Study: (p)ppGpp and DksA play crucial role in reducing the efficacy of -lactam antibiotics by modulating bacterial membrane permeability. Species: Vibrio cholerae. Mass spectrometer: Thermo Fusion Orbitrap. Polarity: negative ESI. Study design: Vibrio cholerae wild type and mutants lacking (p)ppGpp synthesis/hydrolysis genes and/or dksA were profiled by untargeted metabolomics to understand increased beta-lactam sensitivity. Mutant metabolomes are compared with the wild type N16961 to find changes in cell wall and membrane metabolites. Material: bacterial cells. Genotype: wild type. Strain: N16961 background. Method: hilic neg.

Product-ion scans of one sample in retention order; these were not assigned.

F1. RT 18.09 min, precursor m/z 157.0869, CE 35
+++ (above 50% of base peak): 59.0135

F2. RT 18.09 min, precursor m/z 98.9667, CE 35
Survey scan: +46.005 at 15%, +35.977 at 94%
+++ (above 50% of base peak): 60.9926
++ (10-50%): 78.9971 / 66.0363 / 55.9747

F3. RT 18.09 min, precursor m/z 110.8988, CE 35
+++ (above 50% of base peak): 57.9959 / 57.0276 / 97.8681

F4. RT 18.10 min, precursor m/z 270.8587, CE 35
+++ (above 50% of base peak): 150.0033 / 59.0135 / 149.9786 / 72.9685 / 149.9847 / 51.0236

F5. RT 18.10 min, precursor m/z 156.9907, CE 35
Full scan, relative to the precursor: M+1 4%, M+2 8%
+++ (above 50% of base peak): 59.0135

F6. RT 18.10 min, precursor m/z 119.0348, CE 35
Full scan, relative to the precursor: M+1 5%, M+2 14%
+++ (above 50% of base peak): 59.0135

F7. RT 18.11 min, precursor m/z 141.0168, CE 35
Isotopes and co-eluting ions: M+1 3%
+++ (above 50% of base peak): 59.0135

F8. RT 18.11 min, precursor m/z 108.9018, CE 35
+++ (above 50% of base peak): 53.5230 / 60.3178 / 51.6705 / 61.2588 / 62.5612 / 67.4339 / 72.1631 / 65.6534 / 67.0300 / 83.9978 / 55.4958

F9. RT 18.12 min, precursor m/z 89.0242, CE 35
+++ (above 50% of base peak): 89.0239
++ (10-50%): 71.3935 / 63.6897

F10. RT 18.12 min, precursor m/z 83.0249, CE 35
+++ (above 50% of base peak): 83.0245

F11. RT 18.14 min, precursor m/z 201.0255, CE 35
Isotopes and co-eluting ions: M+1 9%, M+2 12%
+++ (above 50% of base peak): 59.0135
++ (10-50%): 127.0831 / 52.0442 / 92.1008 / 92.9223 / 87.0741

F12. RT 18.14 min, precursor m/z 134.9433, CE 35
+++ (above 50% of base peak): 59.0134 / 99.9252 / 56.9636
++ (10-50%): 81.9759 / 127.0471
